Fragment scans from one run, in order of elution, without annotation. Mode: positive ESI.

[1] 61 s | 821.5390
**++++, above 70% of base peak** 821.538
**+, below 10%** 183.103 201.112 226.953 421.328 549.334 551.497

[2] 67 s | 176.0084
**++++, above 70% of base peak** 116.005 146.007
**+++, 30-70%** 125.010
**++, 10-30%** 97.996 107.000 117.005 137.000 147.004
**+, below 10%** 98.991 101.001 108.994 118.001 126.010 138.001 140.015

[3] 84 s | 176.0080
**++++, above 70% of base peak** 116.005 146.007
**+++, 30-70%** 125.010 137.002
**++, 10-30%** 97.996 106.999 117.002 147.006
**+, below 10%** 101.006 108.993 118.004 138.001 155.011

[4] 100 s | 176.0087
**++++, above 70% of base peak** 116.005 146.007
**+++, 30-70%** 125.011
**++, 10-30%** 90.982 107.000 117.003 137.001 147.005
**+, below 10%** 89.981 97.994 107.996 118.001 137.095 138.004 148.002

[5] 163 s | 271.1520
**++++, above 70% of base peak** 165.088
**+++, 30-70%** 195.100
**++, 10-30%** 118.063 156.080 166.091 184.114
**+, below 10%** 105.072 130.066 141.056 143.077 153.090 154.066 155.074 157.093 170.096 172.111 181.096 194.102 196.045 196.105 208.078 210.128 228.135 229.143 237.116 241.145 254.155 269.140 269.172

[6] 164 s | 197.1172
**++++, above 70% of base peak** 179.107 197.114
**+++, 30-70%** 133.101 135.116
**++, 10-30%** 105.070 107.085 109.064 117.069 161.096 182.084
**+, below 10%** 91.054 93.072 115.055 119.086 121.063 123.044 123.080 131.084 132.995 133.068 134.104 135.081 136.118 137.137 146.072 149.093 151.112 154.064 155.071 161.133 162.096 164.105 165.088 180.111 181.076 183.089

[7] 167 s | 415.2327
**++++, above 70% of base peak** 185.115
**+++, 30-70%** 183.064 253.105 397.222
**++, 10-30%** 109.100 155.072 169.050 197.080 219.099 255.109 365.200 398.229 415.230
**+, below 10%** 139.076 139.108 163.135 167.072 178.054 186.117 193.083 195.101 213.080 223.132 235.066 237.114 254.107 319.187 347.192 355.178 361.202 366.197 379.209 380.212 395.206 396.208 413.206

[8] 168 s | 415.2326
**++++, above 70% of base peak** 185.115
**+++, 30-70%** 253.104
**++, 10-30%** 155.070 169.049 183.065 254.110 365.192 397.224 415.233
**+, below 10%** 105.072 109.101 111.086 123.042 131.088 139.074 151.079 163.074 184.073 185.083 186.117 193.081 195.100 197.081 219.097 223.098 226.129 242.136 327.261 347.186 363.175 366.195 379.211 381.168 395.205 413.168 413.212

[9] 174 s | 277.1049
**++++, above 70% of base peak** 277.105
**++, 10-30%** 135.044 199.131 257.128 258.110
**+, below 10%** 135.090 135.120 136.047 143.088 145.102 149.023 197.066 197.118 200.096 200.125 201.126 221.082 229.139 241.107 242.103 261.991

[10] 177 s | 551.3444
**++++, above 70% of base peak** 551.344
**+++, 30-70%** 208.097
**++, 10-30%** 128.071 207.113 225.123
**+, below 10%** 98.059 100.111 101.116 107.081 111.044 114.054 129.072 140.070 148.075 180.103 182.154 186.146 193.097 194.080 200.163 209.099 210.156 211.109 214.143 226.127 228.159 299.232 311.196 313.250 314.248 325.210 327.227 396.279 424.280 438.257 452.275

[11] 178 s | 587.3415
**++++, above 70% of base peak** 587.342
**++, 10-30%** 370.175 414.203 460.241 474.256
**+, below 10%** 107.086 114.130 120.040 154.084 169.100 244.083 247.100 248.104 329.174 333.181 347.201 360.192 400.176 401.187 419.204 428.269 456.251 461.246 462.257 473.344 475.267 488.234 585.325

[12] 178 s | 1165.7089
**++++, above 70% of base peak** 587.342 601.357
**+++, 30-70%** 602.360
**++, 10-30%** 588.345
**+, below 10%** 347.182 370.174 437.227 460.242 461.238 474.258 563.247 589.350 590.343 601.688 603.363 604.361 605.495

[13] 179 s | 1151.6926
**++++, above 70% of base peak** 587.341
**+++, 30-70%** 588.346
**++, 10-30%** 601.357
**+, below 10%** 370.166 397.225 573.326 574.335 579.379 589.346 602.357 603.359

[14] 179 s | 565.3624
**++++, above 70% of base peak** 565.362
**+++, 30-70%** 208.098
**++, 10-30%** 100.112 128.071 207.113 225.124
**+, below 10%** 96.045 97.063 98.060 111.044 129.074 140.071 146.117 166.087 180.102 182.153 194.082 200.164 201.166 209.100 210.101 226.126 228.159 229.163 242.175 313.249 314.253 325.214 338.208 341.243 342.249 355.260 434.263 438.295 439.303 452.272

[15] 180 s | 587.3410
**++++, above 70% of base peak** 587.340
**++, 10-30%** 370.174
**+, below 10%** 114.130 120.041 183.075 233.123 247.106 329.170 347.196 361.206 371.172 393.145 414.202 443.234 456.245 460.243 461.239 474.250 475.262 584.388 585.284

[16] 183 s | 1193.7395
**++++, above 70% of base peak** 601.357 615.373
**+++, 30-70%** 602.361 616.375
**++, 10-30%** 603.363
**+, below 10%** 474.257 593.390 595.404 604.366 617.377 618.371

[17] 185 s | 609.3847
**++++, above 70% of base peak** 609.384
**+++, 30-70%** 208.095
**++, 10-30%** 114.126 128.072 174.149 176.129 207.112 225.122 281.135 607.407
**+, below 10%** 97.063 140.062 149.094 159.083 177.129 180.097 183.103 183.165 209.093 223.104 274.112 329.185 349.154 349.198 350.209 386.265 520.286 589.384 607.281 607.329

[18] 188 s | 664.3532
**++++, above 70% of base peak** 299.197
**+++, 30-70%** 214.144 460.281 664.352
**++, 10-30%** 168.103 186.112 271.202 293.187 300.199 461.285
**+, below 10%** 101.061 114.089 119.086 132.100 145.103 158.115 169.104 187.117 195.094 214.108 215.110 215.146 216.102 217.104 272.205 277.181 285.182 294.188 301.202 331.195 347.197 349.199 350.202 366.163 462.286 463.294

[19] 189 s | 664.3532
**++++, above 70% of base peak** 299.198
**+++, 30-70%** 214.144 460.282 664.353
**++, 10-30%** 168.102 186.113 271.203 300.199 461.283
**+, below 10%** 100.112 109.100 129.055 132.101 134.097 140.108 158.117 169.105 187.115 199.113 214.108 215.147 216.102 217.104 271.238 272.205 293.185 294.188 301.200 347.196 349.199 366.165 462.288

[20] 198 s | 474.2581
**++++, above 70% of base peak** 474.258
**+, below 10%** 150.132 154.083 169.102 241.153 348.190 360.191 438.257 441.292

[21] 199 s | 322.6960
**++++, above 70% of base peak** 214.144
**+++, 30-70%** 186.149
**++, 10-30%** 100.111 168.138 188.053 196.133 205.079 313.212 322.696
**+, below 10%** 117.072 118.085 119.085 120.079 128.107 133.100 143.110 156.102 169.141 171.115 173.132 175.151 187.152 189.057 191.147 197.137 200.127 206.083 210.148 215.148 216.147 236.125 241.191 285.218 306.245 307.249 314.216

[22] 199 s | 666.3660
**++++, above 70% of base peak** 666.366
**++, 10-30%** 301.075 387.215 549.290
**+, below 10%** 121.101 154.073 167.111 168.102 181.095 192.133 196.127 214.146 215.145 299.194 301.136 301.178 302.175 305.192 347.213 388.224 460.276 467.246 550.294 645.385 664.370

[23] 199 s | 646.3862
**++++, above 70% of base peak** 440.314
**+++, 30-70%** 313.213
**++, 10-30%** 200.129 210.149 441.316
**+, below 10%** 100.111 168.137 186.149 187.154 196.134 201.132 211.152 214.143 284.184 285.217 286.222 314.215 440.366 442.318 443.320 644.384

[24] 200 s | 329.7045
**++++, above 70% of base peak** 188.054
**+++, 30-70%** 196.134 205.080 214.145 327.229
**++, 10-30%** 100.112 132.102 150.120 168.139 186.150 189.056 210.149 329.704
**+, below 10%** 101.116 112.076 120.081 128.107 156.102 164.117 169.141 171.113 173.029 186.038 187.152 190.050 197.137 206.082 207.077 211.153 215.147 228.168 236.123 299.233 300.237 323.233 324.237

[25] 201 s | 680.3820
**++++, above 70% of base peak** 680.382
**++, 10-30%** 467.245 567.299
**+, below 10%** 135.076 196.136 218.114 225.045 233.070 233.158 254.135 267.167 295.085 313.215 317.172 354.159 381.143 408.171 409.182 436.202 437.204 448.311 468.249 469.250 495.239 521.260 535.271 536.277 549.285 550.287 567.222 568.300 569.300 595.287 596.396 658.415 678.370

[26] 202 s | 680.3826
**++++, above 70% of base peak** 680.384
**++, 10-30%** 467.244 567.297
**+, below 10%** 145.100 196.136 210.149 233.072 268.065 295.088 296.082 313.210 323.123 335.233 352.144 354.169 380.142 381.148 387.217 436.206 437.205 438.209 468.247 469.237 495.241 496.251 521.263 535.274 549.289 550.288 551.298 568.300 569.293 595.293 596.299 638.353 678.362

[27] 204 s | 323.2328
**++++, above 70% of base peak** 214.144
**+++, 30-70%** 186.148 188.053
**++, 10-30%** 118.087 147.114 168.138 175.148 189.053 196.133 215.147 285.216 313.212 314.216
**+, below 10%** 100.114 107.084 119.091 128.062 128.108 137.095 157.105 162.973 165.071 173.030 175.123 189.162 197.130 200.127 205.080 206.083 210.150 241.198 288.234 306.235 323.231

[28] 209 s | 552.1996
**++++, above 70% of base peak** 121.064 552.199
**+++, 30-70%** 186.090 204.103
**++, 10-30%** 122.068 205.106 246.113 289.083 492.179
**+, below 10%** 95.084 109.104 123.078 131.070 138.052 141.045 158.074 159.056 159.082 161.058 171.116 175.075 187.097 188.109 202.086 244.095 264.130 390.221 493.180 550.277 550.305

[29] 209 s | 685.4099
**++++, above 70% of base peak** 682.385 685.404
**+++, 30-70%** 196.135 214.144 413.175 441.214 613.287 683.383
**++, 10-30%** 318.217 354.279 482.330 573.271 614.298 682.302

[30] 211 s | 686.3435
**++++, above 70% of base peak** 686.343
**++, 10-30%** 121.103 133.106 141.098 180.102 188.073 191.141 214.144 231.117 309.205 481.341 613.278 658.396 682.388 683.395 684.268

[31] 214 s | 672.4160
**++++, above 70% of base peak** 468.344
**+++, 30-70%** 228.160 341.244
**++, 10-30%** 210.149 313.246 469.347 672.414
**+, below 10%** 100.111 114.092 115.075 142.086 143.070 155.070 166.087 182.155 183.157 200.165 211.152 211.178 214.143 224.160 229.164 256.157 314.252 342.248 343.248 355.257 356.261 470.352 669.361 669.416

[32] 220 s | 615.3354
**++++, above 70% of base peak** 615.336
**+++, 30-70%** 370.174
**++, 10-30%** 214.055 371.172 415.228 456.246 613.091
**+, below 10%** 163.074 172.006 196.040 209.109 215.056 289.070 295.160 345.192 356.160 385.045 385.196 386.057 386.172 457.241 489.273 502.293 612.095 612.361

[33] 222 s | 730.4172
**++++, above 70% of base peak** 526.348
**+++, 30-70%** 158.117 196.134 527.351
**++, 10-30%** 159.118 210.153 286.166 399.249 528.359
**+, below 10%** 83.979 98.095 163.074 197.137 204.117 211.145 234.147 244.159 263.147 291.133 357.243 370.176 390.221 400.253 415.253 423.227 526.067 713.354 714.346 727.395 730.412

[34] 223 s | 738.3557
**++++, above 70% of base peak** 327.228 454.328 658.400
**+++, 30-70%** 210.149 214.143 328.233 659.402
**++, 10-30%** 196.133 299.233 455.330 456.334 660.398
**+, below 10%** 114.089 130.088 137.094 168.137 215.149 239.173 242.139 300.238 321.174 329.225 341.241 387.257 534.286 661.399 671.344 672.342 735.347 735.411 736.327

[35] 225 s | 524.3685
**++++, above 70% of base peak** 524.368
**+++, 30-70%** 184.132 341.155
**++, 10-30%** 114.092 142.086 280.191 411.288
**+, below 10%** 143.089 161.097 227.176 281.171 342.160 343.167 412.290 507.326 521.309

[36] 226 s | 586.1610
**++++, above 70% of base peak** 121.065
**+++, 30-70%** 186.091 204.102 586.159
**++, 10-30%** 323.044
**+, below 10%** 91.055 93.069 108.962 110.956 113.021 114.057 115.032 121.020 122.068 145.062 157.042 159.038 162.094 171.067 174.089 187.093 188.096 193.017 195.015 200.037 202.088 205.105 246.110 247.117 264.122 324.048 325.044 526.140 527.137 528.132 528.227

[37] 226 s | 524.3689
**++++, above 70% of base peak** 524.371
**++, 10-30%** 114.090 142.086 184.134 280.189 341.156 411.285
**+, below 10%** 125.064 143.087 145.101 155.027 161.130 181.090 185.135 227.177 281.193 282.191 342.155 412.290 438.202 521.282

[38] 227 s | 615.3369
**++++, above 70% of base peak** 615.336
**+++, 30-70%** 370.174
**++, 10-30%** 371.176 456.248
**+, below 10%** 109.103 114.125 134.097 148.114 150.046 179.116 182.080 208.094 214.050 215.052 225.118 236.129 243.108 247.111 295.160 329.186 330.190 356.157 363.228 371.232 384.183 386.166 414.240 415.222 442.232 443.232 457.248 488.270 598.316 612.087 613.086 613.388

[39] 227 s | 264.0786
**++++, above 70% of base peak** 264.078
**+++, 30-70%** 262.081
**++, 10-30%** 149.953 151.953 164.141 190.022 192.022 206.017 208.014
**+, below 10%** 133.960 147.045 154.118 154.154 165.144 166.130 262.179

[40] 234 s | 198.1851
**++++, above 70% of base peak** 198.185
**+, below 10%** 95.090 105.069 107.083 119.085 137.130 161.133 179.105 179.140

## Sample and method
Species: Cyanobacteria
Mass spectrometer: maXis
Study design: A library of fractions from cyanobacterial collections was profiled by LC-MS/MS for natural product discovery on plates 32, 33 and 34. Runs are fractions of different collections plus solvent blanks; no experimental groups are compared.
Project: Cyanobacteria Plate 32 33 34
